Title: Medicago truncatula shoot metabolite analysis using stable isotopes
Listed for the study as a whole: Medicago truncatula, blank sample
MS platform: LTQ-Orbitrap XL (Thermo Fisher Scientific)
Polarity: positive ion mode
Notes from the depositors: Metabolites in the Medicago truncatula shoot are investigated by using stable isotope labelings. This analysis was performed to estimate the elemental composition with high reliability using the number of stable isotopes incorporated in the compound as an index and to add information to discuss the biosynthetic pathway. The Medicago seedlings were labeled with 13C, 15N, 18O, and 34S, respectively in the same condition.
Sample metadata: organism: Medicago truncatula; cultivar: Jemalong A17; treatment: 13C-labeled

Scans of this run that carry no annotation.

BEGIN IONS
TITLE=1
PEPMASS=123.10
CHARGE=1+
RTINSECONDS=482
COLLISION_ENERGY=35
76.00 100
81.01 2
94.96 7
105.04 2
END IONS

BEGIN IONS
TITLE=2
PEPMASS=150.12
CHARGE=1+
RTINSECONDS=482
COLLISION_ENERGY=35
59.98 8
88.10 34
89.08 11
100.94 12
103.00 20
106.04 9
108.97 9
122.09 13
132.01 100
133.10 34
END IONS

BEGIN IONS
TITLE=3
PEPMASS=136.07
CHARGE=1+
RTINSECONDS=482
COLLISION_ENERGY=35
75.98 1
88.97 100
90.07 33
90.98 2
108.08 2
117.97 7
119.03 13
END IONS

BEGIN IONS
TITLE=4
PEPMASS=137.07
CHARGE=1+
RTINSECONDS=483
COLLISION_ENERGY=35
75.98 1
81.01 2
90.00 100
91.03 2
95.00 3
109.00 1
118.97 6
120.07 6
125.39 1
END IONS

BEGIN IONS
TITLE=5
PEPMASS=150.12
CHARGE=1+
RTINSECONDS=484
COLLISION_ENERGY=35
88.01 24
88.98 11
100.98 12
103.05 20
104.05 10
104.99 8
106.00 11
121.97 13
131.97 100
133.04 31
END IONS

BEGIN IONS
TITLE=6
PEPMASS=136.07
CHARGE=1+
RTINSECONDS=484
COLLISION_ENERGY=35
89.01 100
89.99 35
91.08 1
107.02 1
108.07 2
117.96 9
119.02 13
END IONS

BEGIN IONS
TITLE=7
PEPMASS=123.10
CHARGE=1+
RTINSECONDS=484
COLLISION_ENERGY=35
62.04 2
76.00 100
81.04 1
95.02 5
105.10 2
END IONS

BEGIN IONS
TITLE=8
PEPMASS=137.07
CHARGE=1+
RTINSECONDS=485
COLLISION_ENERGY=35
81.01 2
90.00 100
91.06 2
95.08 3
109.06 1
118.88 6
120.07 7
END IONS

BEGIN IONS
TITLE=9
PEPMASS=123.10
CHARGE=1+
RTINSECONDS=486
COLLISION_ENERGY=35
75.96 100
81.06 1
94.97 3
105.07 1
END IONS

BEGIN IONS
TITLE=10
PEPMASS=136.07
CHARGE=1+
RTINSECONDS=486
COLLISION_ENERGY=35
89.00 100
89.97 37
91.06 1
106.99 1
108.04 2
117.92 8
119.07 14
END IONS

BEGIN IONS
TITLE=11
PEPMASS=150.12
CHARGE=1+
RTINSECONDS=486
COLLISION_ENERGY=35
88.05 21
89.00 8
101.06 11
103.06 15
104.16 12
106.02 7
122.15 12
132.00 100
133.07 32
138.17 7
END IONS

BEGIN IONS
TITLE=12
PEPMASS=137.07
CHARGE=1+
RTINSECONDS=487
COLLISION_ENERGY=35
81.10 2
90.02 100
91.05 3
95.02 3
108.99 2
118.94 6
120.02 8
END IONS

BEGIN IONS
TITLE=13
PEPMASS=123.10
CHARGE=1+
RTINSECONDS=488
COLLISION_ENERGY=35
76.00 100
95.03 2
END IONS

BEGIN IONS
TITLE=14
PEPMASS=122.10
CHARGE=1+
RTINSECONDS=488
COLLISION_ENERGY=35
75.07 100
76.02 23
104.01 2
END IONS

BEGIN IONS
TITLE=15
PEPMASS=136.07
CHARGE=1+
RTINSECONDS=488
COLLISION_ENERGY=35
76.04 1
88.97 100
90.02 34
91.11 1
108.05 1
117.98 9
119.05 14
END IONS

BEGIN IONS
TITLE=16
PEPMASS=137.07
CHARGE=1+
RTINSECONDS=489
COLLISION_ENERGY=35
81.10 3
90.01 100
90.98 2
95.07 3
109.00 2
118.92 6
119.99 7
END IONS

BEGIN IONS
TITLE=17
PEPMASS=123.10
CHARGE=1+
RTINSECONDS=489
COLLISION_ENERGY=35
75.99 100
95.06 2
END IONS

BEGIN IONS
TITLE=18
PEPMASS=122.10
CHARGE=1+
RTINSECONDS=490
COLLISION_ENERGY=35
75.03 100
75.99 24
87.95 1
103.97 2
END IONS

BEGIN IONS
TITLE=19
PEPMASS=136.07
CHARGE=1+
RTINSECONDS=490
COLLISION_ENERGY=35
88.98 100
89.99 37
91.07 2
107.11 1
108.09 2
115.50 1
117.97 10
119.07 14
END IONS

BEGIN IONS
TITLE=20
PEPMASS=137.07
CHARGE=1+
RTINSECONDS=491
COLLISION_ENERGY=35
80.98 2
89.97 100
91.07 3
95.09 3
109.10 2
119.01 5
120.09 7
END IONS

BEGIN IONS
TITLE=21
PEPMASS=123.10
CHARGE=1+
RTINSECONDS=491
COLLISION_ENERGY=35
76.02 100
94.95 2
END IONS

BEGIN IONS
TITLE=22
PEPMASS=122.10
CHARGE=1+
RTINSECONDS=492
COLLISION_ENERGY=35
75.02 100
76.03 23
103.99 2
END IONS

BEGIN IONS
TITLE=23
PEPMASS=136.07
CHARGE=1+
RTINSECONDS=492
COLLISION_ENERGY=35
75.99 1
88.98 100
90.01 36
91.01 1
107.08 2
108.09 2
117.90 8
119.00 15
END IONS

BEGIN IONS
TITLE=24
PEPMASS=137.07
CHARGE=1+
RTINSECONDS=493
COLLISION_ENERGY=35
81.07 2
89.98 100
91.12 3
95.01 4
109.10 2
118.96 7
120.10 7
END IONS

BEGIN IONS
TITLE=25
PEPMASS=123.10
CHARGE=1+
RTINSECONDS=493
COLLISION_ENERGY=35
76.02 100
94.98 2
END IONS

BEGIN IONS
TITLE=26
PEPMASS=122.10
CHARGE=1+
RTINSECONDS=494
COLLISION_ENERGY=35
75.02 100
75.98 25
104.08 2
END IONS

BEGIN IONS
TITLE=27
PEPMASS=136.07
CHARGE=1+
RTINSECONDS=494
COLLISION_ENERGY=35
88.98 100
89.98 34
91.01 2
107.01 1
108.13 2
115.52 1
117.98 9
119.12 15
END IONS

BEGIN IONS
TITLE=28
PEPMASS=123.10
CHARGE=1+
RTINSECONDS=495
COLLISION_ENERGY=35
76.00 100
94.98 2
END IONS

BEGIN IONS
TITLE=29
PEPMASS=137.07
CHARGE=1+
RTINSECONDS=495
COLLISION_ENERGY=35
81.08 2
89.99 100
90.96 3
95.02 3
109.02 2
118.93 6
120.00 6
END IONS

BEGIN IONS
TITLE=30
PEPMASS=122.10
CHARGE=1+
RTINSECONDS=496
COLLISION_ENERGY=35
75.01 100
76.00 24
103.92 1
END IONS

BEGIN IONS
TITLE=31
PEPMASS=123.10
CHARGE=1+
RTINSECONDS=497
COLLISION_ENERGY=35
76.02 100
95.00 2
END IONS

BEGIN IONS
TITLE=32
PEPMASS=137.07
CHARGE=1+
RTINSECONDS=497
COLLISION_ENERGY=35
81.14 2
89.99 100
91.00 3
95.02 4
108.13 1
109.03 2
118.96 6
119.98 7
END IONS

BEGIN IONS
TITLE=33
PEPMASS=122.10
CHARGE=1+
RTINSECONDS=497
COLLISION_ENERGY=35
75.00 100
75.98 25
104.04 1
END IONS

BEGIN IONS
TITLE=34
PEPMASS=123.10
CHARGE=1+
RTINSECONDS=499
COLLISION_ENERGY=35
75.98 100
95.07 2
END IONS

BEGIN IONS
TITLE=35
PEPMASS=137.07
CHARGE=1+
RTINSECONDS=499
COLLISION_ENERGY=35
81.10 2
89.95 100
91.04 3
95.07 4
108.07 1
108.99 2
118.99 6
120.10 7
END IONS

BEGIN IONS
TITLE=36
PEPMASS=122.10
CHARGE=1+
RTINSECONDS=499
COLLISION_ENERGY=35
75.02 100
76.03 25
104.02 2
END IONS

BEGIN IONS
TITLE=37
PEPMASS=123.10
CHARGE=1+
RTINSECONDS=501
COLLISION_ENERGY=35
76.02 100
94.98 3
END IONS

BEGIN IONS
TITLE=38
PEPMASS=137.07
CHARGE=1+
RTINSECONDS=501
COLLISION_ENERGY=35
76.02 1
81.02 3
90.03 100
90.97 3
95.03 4
108.16 1
109.01 2
118.95 7
120.11 7
END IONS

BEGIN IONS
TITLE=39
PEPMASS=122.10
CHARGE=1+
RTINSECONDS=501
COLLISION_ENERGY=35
75.02 100
76.01 21
104.02 1
END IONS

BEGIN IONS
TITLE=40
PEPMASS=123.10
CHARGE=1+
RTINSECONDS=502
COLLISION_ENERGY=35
76.00 100
95.12 1
END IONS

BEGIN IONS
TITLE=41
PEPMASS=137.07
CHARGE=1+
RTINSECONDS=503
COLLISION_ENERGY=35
81.00 3
90.00 100
90.97 3
94.95 4
107.93 1
109.03 2
118.93 7
120.08 6
END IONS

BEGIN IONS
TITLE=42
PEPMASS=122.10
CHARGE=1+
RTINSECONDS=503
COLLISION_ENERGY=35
75.02 100
76.00 24
104.06 2
END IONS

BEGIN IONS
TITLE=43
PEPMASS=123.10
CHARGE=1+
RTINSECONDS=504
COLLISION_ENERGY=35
76.00 100
95.10 2
END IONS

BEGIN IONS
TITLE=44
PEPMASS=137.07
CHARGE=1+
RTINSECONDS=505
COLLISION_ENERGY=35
80.97 2
89.99 100
91.03 3
95.05 4
108.09 2
109.03 2
118.94 7
120.06 7
END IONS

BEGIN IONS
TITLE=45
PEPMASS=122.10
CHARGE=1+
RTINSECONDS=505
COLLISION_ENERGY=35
75.04 100
76.06 22
104.09 2
END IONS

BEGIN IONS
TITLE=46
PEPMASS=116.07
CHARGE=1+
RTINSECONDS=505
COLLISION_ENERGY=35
72.00 100
73.93 1
74.96 1
89.06 2
90.01 1
94.38 2
99.99 3
100.93 11
103.14 1
END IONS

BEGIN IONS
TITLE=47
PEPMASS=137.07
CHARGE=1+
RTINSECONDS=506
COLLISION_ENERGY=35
80.99 3
90.00 100
91.00 3
95.12 4
107.95 2
109.05 2
118.96 7
120.04 7
END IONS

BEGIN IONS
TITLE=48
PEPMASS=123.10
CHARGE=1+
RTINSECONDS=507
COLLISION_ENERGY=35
76.03 100
95.00 2
END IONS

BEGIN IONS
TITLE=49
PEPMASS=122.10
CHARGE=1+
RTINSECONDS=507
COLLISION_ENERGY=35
75.02 100
76.02 24
104.07 2
END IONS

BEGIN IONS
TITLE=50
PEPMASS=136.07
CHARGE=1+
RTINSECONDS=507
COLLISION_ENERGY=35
61.99 1
88.14 2
88.99 100
89.99 35
91.07 1
107.08 3
108.02 3
117.92 9
119.00 14
124.17 1
END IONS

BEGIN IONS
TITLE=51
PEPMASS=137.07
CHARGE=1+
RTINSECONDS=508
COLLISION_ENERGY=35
81.10 5
89.05 33
90.04 100
91.05 11
95.10 4
107.97 4
109.04 5
117.87 6
118.94 16
120.08 12
END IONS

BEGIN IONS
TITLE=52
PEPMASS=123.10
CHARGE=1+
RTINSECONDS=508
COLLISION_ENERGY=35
75.98 100
80.98 1
95.00 3
END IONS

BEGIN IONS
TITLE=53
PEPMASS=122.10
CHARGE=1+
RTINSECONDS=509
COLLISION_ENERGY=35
75.02 100
76.00 24
104.01 2
END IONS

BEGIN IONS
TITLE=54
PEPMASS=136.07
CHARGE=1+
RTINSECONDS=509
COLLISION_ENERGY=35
62.03 2
86.96 1
89.01 100
90.01 34
106.95 4
107.95 4
115.33 1
117.90 10
118.96 14
124.27 1
END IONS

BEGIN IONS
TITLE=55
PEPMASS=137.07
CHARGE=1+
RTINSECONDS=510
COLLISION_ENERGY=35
81.12 4
89.01 31
90.00 100
91.10 10
95.06 5
107.86 5
109.01 4
118.24 4
118.99 13
120.03 8
END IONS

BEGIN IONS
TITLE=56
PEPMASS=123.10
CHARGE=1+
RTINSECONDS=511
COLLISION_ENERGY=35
76.11 100
95.10 2
END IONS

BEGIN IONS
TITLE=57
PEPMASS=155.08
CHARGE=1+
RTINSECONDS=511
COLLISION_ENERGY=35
59.02 1
106.11 1
108.00 36
109.12 2
110.94 1
127.01 1
137.25 11
138.03 100
END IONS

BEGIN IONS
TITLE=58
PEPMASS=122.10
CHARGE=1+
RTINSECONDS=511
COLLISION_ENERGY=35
74.97 100
76.00 26
88.07 1
104.10 3
END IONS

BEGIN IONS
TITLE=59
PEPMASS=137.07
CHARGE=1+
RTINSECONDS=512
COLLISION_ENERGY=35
81.03 4
89.06 34
90.03 100
91.03 11
95.02 5
108.00 5
109.02 6
117.86 5
118.99 14
120.08 10
END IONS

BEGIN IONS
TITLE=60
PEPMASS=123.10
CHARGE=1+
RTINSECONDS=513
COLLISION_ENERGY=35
75.99 100
80.97 2
95.08 4
105.11 1
END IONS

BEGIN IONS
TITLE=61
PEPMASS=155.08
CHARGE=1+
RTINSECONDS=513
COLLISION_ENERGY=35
58.99 1
106.08 1
108.06 34
109.13 2
111.05 2
127.12 1
137.02 6
138.01 100
END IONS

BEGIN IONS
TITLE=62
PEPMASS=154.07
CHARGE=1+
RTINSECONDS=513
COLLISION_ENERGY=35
107.02 25
108.09 5
135.24 1
136.19 7
137.02 100
END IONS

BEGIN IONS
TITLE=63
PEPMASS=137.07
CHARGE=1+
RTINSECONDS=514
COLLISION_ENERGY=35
81.08 5
88.97 36
90.01 100
91.07 12
95.08 4
108.02 5
109.02 7
117.87 5
118.95 14
120.06 8
END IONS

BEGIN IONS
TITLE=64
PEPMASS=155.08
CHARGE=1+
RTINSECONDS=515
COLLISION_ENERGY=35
106.12 1
108.00 34
109.12 2
110.99 1
127.08 1
137.17 8
138.09 100
END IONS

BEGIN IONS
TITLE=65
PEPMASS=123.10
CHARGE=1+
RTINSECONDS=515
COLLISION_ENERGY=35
76.01 100
81.05 2
94.98 4
105.08 1
END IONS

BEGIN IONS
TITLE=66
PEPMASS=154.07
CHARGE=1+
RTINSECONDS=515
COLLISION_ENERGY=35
107.00 32
108.16 6
110.17 1
135.31 1
136.32 11
137.02 100
END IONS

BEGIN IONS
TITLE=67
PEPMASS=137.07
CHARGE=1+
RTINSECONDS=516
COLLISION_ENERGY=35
81.09 5
89.05 36
89.99 100
90.97 11
95.14 5
107.92 4
109.10 5
117.80 6
118.98 14
120.02 10
END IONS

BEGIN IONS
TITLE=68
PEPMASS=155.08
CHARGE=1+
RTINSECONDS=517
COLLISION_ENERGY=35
106.14 1
108.07 36
109.15 2
111.01 1
127.07 1
137.07 7
138.02 100
END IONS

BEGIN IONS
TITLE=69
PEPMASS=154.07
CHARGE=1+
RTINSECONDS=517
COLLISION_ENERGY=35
107.03 32
108.15 7
110.08 1
133.42 1
135.41 1
136.28 9
137.03 100
END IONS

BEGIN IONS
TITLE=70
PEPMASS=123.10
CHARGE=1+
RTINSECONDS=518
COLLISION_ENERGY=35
76.04 100
81.08 2
95.01 4
104.96 2
END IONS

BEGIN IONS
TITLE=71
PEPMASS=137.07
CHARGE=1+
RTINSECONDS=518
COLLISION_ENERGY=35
81.09 5
89.04 36
90.00 100
91.10 11
95.12 5
108.00 4
109.04 6
117.15 4
118.99 15
120.00 8
END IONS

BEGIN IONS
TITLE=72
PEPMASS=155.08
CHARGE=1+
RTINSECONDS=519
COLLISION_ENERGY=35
58.88 1
106.15 1
108.00 34
109.05 2
111.05 1
113.97 1
127.13 1
134.46 1
137.22 10
138.05 100
END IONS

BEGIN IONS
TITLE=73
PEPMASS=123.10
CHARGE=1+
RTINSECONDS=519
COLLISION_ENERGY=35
76.00 100
81.02 3
94.97 5
104.99 2
END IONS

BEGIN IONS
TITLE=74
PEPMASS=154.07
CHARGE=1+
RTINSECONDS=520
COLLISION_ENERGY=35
105.03 1
107.02 30
108.05 6
109.98 1
135.09 1
136.11 9
137.05 100
END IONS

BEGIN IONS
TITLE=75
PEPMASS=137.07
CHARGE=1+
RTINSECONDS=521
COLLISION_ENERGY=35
81.05 5
89.04 37
89.98 100
91.04 10
95.12 5
108.00 5
109.12 4
117.93 4
119.03 15
120.03 12
END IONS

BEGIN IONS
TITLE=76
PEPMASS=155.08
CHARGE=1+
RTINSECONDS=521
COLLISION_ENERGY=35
59.01 1
106.05 1
108.10 34
109.04 2
111.07 2
114.04 1
127.04 2
137.19 12
138.04 100
143.33 1
END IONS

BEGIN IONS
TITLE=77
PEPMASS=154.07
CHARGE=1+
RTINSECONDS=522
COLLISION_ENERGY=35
105.09 1
107.00 31
108.05 6
110.06 1
113.11 1
133.24 1
136.18 11
137.04 100
END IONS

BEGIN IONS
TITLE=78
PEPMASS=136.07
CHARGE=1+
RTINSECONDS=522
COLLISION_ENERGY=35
61.96 1
75.99 1
87.07 1
89.01 100
90.06 35
91.01 2
107.07 3
108.09 4
117.97 10
119.11 14
END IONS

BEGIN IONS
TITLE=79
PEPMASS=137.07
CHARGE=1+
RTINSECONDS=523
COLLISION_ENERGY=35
81.08 5
89.03 33
90.01 100
90.96 11
95.11 5
107.98 3
109.08 5
117.92 5
119.00 12
120.01 11
END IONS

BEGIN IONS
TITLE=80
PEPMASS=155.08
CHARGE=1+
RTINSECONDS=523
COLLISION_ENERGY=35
58.98 1
97.10 1
106.12 1
108.02 33
109.08 3
110.95 2
127.05 2
134.28 1
137.11 9
138.04 100
END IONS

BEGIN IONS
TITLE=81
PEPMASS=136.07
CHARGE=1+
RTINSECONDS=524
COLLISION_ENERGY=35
62.05 1
76.03 2
87.02 2
88.13 3
89.02 100
90.02 32
107.08 3
107.94 4
117.96 10
118.98 12
END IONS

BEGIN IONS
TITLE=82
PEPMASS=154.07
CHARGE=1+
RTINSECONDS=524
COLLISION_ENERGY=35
107.04 30
108.06 7
110.06 1
113.06 2
126.07 1
133.26 1
135.42 2
136.08 10
137.02 100
142.21 1
END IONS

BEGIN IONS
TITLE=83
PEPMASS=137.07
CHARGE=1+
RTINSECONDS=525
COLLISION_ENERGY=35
81.02 5
89.00 35
89.98 100
91.05 9
95.11 4
108.05 3
109.05 4
117.93 5
118.98 15
120.01 10
END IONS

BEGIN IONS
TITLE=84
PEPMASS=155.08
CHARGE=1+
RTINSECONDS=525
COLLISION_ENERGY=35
58.95 1
96.98 1
108.01 32
109.04 3
110.95 2
113.97 1
127.06 3
137.13 12
138.04 100
143.15 2
END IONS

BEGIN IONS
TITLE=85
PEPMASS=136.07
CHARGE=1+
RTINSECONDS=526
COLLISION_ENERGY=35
62.04 1
75.99 1
89.03 100
90.01 34
91.05 1
107.01 3
108.00 4
115.29 1
117.91 10
118.97 12
END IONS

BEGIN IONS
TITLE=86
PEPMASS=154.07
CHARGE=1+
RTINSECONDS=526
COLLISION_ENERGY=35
107.04 30
108.04 7
109.08 1
110.05 2
113.03 2
126.02 1
135.18 1
136.15 14
137.04 100
142.23 2
END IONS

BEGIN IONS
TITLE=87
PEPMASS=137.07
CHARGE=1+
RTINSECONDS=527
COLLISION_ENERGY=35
81.04 5
89.03 34
90.05 100
91.09 9
95.01 6
107.98 3
109.01 5
117.90 5
118.94 15
119.98 11
END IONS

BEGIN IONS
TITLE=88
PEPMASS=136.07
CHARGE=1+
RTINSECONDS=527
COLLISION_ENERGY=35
75.98 1
88.98 100
90.05 34
91.09 2
107.07 3
108.03 3
117.99 11
119.03 14
END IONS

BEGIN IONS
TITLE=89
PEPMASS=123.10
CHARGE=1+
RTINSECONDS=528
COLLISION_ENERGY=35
62.03 2
76.00 100
81.08 4
95.11 7
105.10 3
END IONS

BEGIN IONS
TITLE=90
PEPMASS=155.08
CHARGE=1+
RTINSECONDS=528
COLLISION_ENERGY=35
97.12 1
105.99 1
108.05 31
109.08 3
111.04 2
113.99 1
127.04 2
134.34 2
137.07 12
138.02 100
END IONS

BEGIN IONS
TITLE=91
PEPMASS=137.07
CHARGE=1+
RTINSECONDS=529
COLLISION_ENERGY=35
81.07 5
88.93 32
90.01 100
91.02 9
95.07 6
108.08 3
108.99 4
118.01 5
119.00 14
120.05 7
END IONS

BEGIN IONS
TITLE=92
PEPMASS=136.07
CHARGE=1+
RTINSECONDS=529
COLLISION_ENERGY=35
75.98 1
88.97 100
89.98 35
91.10 1
107.08 3
108.10 3
115.41 1
118.01 9
119.03 12
END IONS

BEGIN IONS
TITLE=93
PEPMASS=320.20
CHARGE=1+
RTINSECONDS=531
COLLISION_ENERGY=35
107.07 20
136.16 16
274.26 26
275.13 33
276.05 13
279.16 14
284.32 11
302.14 44
302.98 100
320.24 16
END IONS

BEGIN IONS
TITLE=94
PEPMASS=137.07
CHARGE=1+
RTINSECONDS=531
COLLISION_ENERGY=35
81.04 4
88.98 35
90.02 100
90.96 8
95.02 5
108.04 4
109.05 3
117.87 4
118.98 14
119.98 10
END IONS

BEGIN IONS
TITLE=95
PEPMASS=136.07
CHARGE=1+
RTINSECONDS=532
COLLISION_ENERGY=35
75.98 1
88.11 2
88.98 100
90.02 36
107.04 2
108.03 3
115.33 1
117.89 11
119.06 14
124.16 1
END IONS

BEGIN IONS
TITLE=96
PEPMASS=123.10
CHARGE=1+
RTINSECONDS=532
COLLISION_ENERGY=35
61.96 2
76.00 100
81.10 4
95.00 8
102.12 1
104.98 3
END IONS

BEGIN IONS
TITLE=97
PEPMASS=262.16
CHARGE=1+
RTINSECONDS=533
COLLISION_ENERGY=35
161.22 3
198.98 3
200.12 2
217.11 3
221.03 5
234.24 3
244.96 100
246.59 3
247.21 7
262.20 5
END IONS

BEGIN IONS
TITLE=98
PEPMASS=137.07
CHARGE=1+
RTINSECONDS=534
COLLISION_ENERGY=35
81.00 5
88.97 34
90.01 100
91.01 8
95.10 6
108.13 3
109.09 3
118.15 6
119.07 15
120.07 8
END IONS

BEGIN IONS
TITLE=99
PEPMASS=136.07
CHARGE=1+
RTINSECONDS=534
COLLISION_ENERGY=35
60.95 1
75.97 1
89.02 100
90.01 33
91.07 1
107.01 3
108.01 3
117.96 11
118.98 14
END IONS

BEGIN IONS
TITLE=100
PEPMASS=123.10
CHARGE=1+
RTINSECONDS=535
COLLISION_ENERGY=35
61.98 2
75.99 100
81.08 3
95.02 8
105.13 3
END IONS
